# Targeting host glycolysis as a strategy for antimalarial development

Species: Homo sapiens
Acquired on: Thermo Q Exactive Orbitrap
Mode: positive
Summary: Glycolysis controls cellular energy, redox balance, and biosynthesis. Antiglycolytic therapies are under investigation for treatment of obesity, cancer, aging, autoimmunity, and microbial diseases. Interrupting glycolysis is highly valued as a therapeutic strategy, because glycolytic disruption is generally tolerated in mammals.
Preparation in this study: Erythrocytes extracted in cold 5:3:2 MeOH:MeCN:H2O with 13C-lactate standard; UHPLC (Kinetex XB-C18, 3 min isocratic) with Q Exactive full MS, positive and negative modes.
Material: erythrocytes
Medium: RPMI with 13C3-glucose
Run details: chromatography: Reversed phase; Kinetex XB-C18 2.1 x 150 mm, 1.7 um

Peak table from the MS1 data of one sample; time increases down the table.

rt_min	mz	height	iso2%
0.44	149.045	6.9e4	-
0.44	372.101	6.7e4	-
0.44	131.123	6.5e4	-
0.44	102.128	6.4e4	-
0.46	286.831	8.8e4	-
0.46	156.984	8.7e4	-
0.46	138.066	6.4e4	-
0.46	157.170	6.4e4	-
0.46	101.108	5.9e4	-
0.46	88.113	5.8e4	-
0.47	144.081	5.9e4	-
0.49	112.121	7.1e4	-
0.49	100.073	6.9e4	-
0.50	110.522	1.2e5	-
0.50	109.023	9.4e4	-
0.53	160.970	6.9e4	-
0.53	239.106	6.8e4	-
0.56	100.014	1.3e5	-
0.56	171.101	8.3e4	-
0.56	139.087	6.3e4	-
0.57	74.059	7.5e4	-
0.57	125.917	6.3e4	-
0.57	131.113	6.2e4	-
0.59	181.159	6.8e4	-
0.59	131.086	6.5e4	-
0.59	101.097	6.4e4	-
0.59	161.060	5.4e4	-
0.60	113.960	6.6e4	-
0.60	159.065	6.4e4	-
0.60	235.026	6.3e4	-
0.61	150.951	1.9e5	-
0.64	138.066	6.3e4	-
0.66	108.959	1.9e5	-
0.66	173.985	9.9e4	-
0.66	91.505	9.4e4	-
0.66	149.045	6.3e4	-
0.66	167.056	5.8e4	-
0.67	142.959	1.7e5	-
0.67	88.005	9.0e4	-
0.67	129.053	7.6e4	-
